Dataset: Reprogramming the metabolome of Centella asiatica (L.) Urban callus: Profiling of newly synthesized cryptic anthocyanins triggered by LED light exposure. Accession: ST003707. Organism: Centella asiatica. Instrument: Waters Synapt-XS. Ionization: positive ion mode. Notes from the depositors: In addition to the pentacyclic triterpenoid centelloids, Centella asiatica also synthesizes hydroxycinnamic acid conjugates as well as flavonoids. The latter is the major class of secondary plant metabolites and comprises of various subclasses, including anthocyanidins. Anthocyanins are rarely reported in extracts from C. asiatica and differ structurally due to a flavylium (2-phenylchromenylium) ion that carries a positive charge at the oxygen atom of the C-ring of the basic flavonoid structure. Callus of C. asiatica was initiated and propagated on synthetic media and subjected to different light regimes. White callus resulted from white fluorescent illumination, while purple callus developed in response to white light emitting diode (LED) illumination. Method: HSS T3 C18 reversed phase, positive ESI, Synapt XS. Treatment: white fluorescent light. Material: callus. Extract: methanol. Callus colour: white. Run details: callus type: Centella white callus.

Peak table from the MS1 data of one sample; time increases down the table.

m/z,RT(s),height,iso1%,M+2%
252.110,459,6.2e2,-,-
493.186,459,3.0e2,-,-
422.237,459,2.2e2,-,-
449.150,459,2.0e2,-,-
411.133,460,6.7e2,23,-
553.160,460,3.6e2,-,-
553.353,460,3.0e2,37,-
187.144,460,2.8e2,-,-
171.117,460,2.2e2,-,-
429.173,461,2.8e2,-,-
247.189,461,2.8e2,-,-
191.012,461,2.2e2,-,-
467.209,461,2.2e2,-,-
429.165,461,2.1e2,-,-
305.129,461,4.4e2,-,-
158.019,461,2.0e2,-,-
433.163,462,4.3e2,-,-
425.240,462,3.9e2,38,-
366.321,462,2.4e2,-,-
354.314,463,2.5e2,-,-
181.114,463,5.6e2,-,-
535.231,463,3.8e2,-,-
158.975,464,2.5e2,-,-
425.231,464,2.0e2,-,-
364.308,464,2.0e2,-,-
339.139,465,3.6e2,-,-
355.138,465,4.6e2,-,-
554.179,465,2.9e2,-,-
223.119,466,3.2e2,-,-
535.421,466,2.7e2,-,-
1069.348,466,2.2e2,-,-
535.493,466,2.1e2,37,-
539.175,466,2.4e2,-,-
1069.293,466,3.0e2,68,-
575.155,466,2.4e2,32,-
539.166,467,3.5e2,-,-
1069.326,467,2.6e2,-,-
191.008,467,2.2e2,-,-
281.173,467,3.9e2,-,-
247.190,467,2.7e2,-,-
1069.266,467,2.0e2,28,31
533.151,467,1.9e2,-,-
533.141,468,2.3e2,-,-
281.177,468,3.7e2,-,-
191.014,468,2.2e2,-,-
575.158,469,2.3e2,-,-
344.260,469,4.1e2,-,-
554.180,469,2.3e2,-,-
517.185,469,2.1e2,-,-
349.216,469,2.5e2,-,-
425.239,470,4.2e2,-,-
171.116,470,1.9e2,-,-
394.148,471,2.4e2,-,-
534.173,471,2.4e2,-,-
354.321,471,2.8e2,-,-
194.135,471,2.2e2,-,-
218.123,472,3.6e2,-,-
453.191,472,2.2e2,-,-
511.192,472,5.7e2,33,-
349.161,472,3.4e2,23,-
724.236,472,3.8e2,-,-
724.209,472,4.9e2,-,-
354.315,472,3.0e2,-,-
435.168,472,2.7e2,-,-
331.147,472,2.6e2,-,-
424.221,473,5.7e2,-,-
405.205,473,3.6e2,-,-
340.184,473,2.2e2,-,-
340.196,473,2.2e2,-,-
724.224,473,4.7e2,-,-
560.175,474,4.9e2,30,-
187.146,474,2.4e2,-,-
497.157,474,2.9e2,-,-
171.115,474,2.2e2,-,-
280.129,474,2.6e2,-,-
161.075,474,2.4e2,-,-
520.251,474,2.1e2,-,-
477.233,475,5.6e2,-,-
171.166,475,2.7e2,-,-
174.144,475,1.9e2,-,-
425.242,475,6.6e2,-,-
447.226,475,2.6e2,24,-
467.197,476,4.8e2,29,-
477.245,476,4.4e2,-,-
261.146,476,2.7e2,-,-
191.011,476,2.4e2,-,-
393.189,477,3.8e2,-,-
280.122,477,2.5e2,-,-
377.179,477,2.9e2,-,-
200.008,477,2.9e2,-,-
187.144,477,2.8e2,-,-
724.223,477,4.2e2,-,-
724.206,478,2.7e2,39,-
354.321,478,2.0e2,-,-
553.168,478,4.3e2,36,-
243.156,478,2.7e2,-,-
181.149,478,2.8e2,-,-
578.204,478,2.2e2,-,-
457.221,479,2.2e2,-,-
194.137,479,2.0e2,-,-
525.205,479,4.2e2,-,-
452.190,479,1.9e2,-,-
429.144,480,5.2e2,30,-
411.126,480,3.5e2,-,-
467.137,480,2.8e2,-,-
470.340,480,3.1e2,29,-
280.125,480,2.8e2,-,-
585.202,480,2.4e2,-,-
325.171,480,2.1e2,-,-
347.185,480,4.2e2,-,-
490.239,480,2.1e2,-,-
411.132,480,3.6e2,-,-
460.187,480,2.5e2,-,-
247.190,481,3.3e2,-,-
195.085,481,2.7e2,-,-
551.175,481,3.8e2,-,-
465.143,481,2.1e2,-,-
187.144,482,2.7e2,-,-
171.167,482,2.6e2,-,-
194.134,482,2.0e2,-,-
551.158,482,5.5e2,30,-
740.304,482,4.5e2,-,-
224.147,482,2.6e2,-,-
552.140,482,2.0e2,-,-
550.183,482,2.6e2,-,-
457.219,482,2.4e2,47,-
441.146,483,5.3e2,-,-
227.159,483,4.0e2,-,-
181.151,483,2.9e2,-,-
537.161,483,3.7e2,-,-
476.226,483,2.4e2,-,-
457.202,483,2.1e2,-,-
171.164,484,3.0e2,-,-
550.173,484,2.6e2,58,-
481.176,484,2.3e2,-,-
740.292,484,4.4e2,-,-
395.182,484,4.2e2,-,-
740.314,484,3.8e2,-,-
279.194,485,3.8e2,-,-
430.117,485,2.7e2,-,-
837.216,485,2.2e2,-,-
319.111,485,2.0e2,-,-
428.153,485,2.2e2,-,-
681.264,486,6.2e2,34,-
406.153,486,4.6e2,-,-
403.156,486,2.0e2,-,-
183.110,487,4.6e2,-,-
247.186,487,3.1e2,-,-
415.165,487,2.3e2,-,-
183.128,488,2.2e2,-,-
463.209,488,2.4e2,-,-
200.008,488,2.8e2,-,-
224.150,488,3.4e2,-,-
506.231,488,2.0e2,-,-
463.218,488,1.9e2,-,-
238.131,489,2.9e2,-,-
227.164,489,2.9e2,-,-
553.201,489,2.0e2,-,-
727.247,489,4.2e2,-,-
354.318,489,3.0e2,-,-
247.190,489,3.4e2,-,-
287.080,490,3.5e2,-,-
527.215,490,3.0e2,-,-
398.228,490,2.3e2,-,-
586.195,490,2.3e2,-,-
404.201,490,2.9e2,-,-
489.221,490,2.6e2,-,-
171.162,490,2.0e2,-,-
409.151,490,4.4e2,-,-
607.190,490,2.0e2,87,-
451.163,490,5.9e2,25,-
187.148,490,2.6e2,-,-
586.203,490,2.4e2,-,-
446.208,491,4.2e2,28,-
163.091,491,2.0e2,-,-
290.113,491,2.8e2,-,-
361.127,491,2.5e2,-,-
373.155,491,2.6e2,-,-
177.072,491,5.8e2,-,-
222.088,491,2.1e2,-,-
261.147,492,5.3e2,-,-
249.084,492,4.1e2,-,-
231.191,492,3.0e2,-,-
822.285,492,2.8e2,-,-
519.237,492,2.6e2,-,-
561.180,492,2.0e2,44,-
243.136,492,6.1e2,-,-
227.162,492,3.6e2,-,-
373.147,492,2.2e2,-,-
181.150,492,3.4e2,-,-
280.123,492,3.3e2,-,-
673.292,492,2.8e2,-,-
481.190,492,2.7e2,-,-
171.162,492,2.0e2,-,-
337.123,492,2.0e2,-,-
247.191,492,2.7e2,-,-
551.190,493,3.8e2,35,-
471.199,493,2.3e2,40,-
282.159,493,6.3e2,-,-
580.200,493,3.9e2,-,-
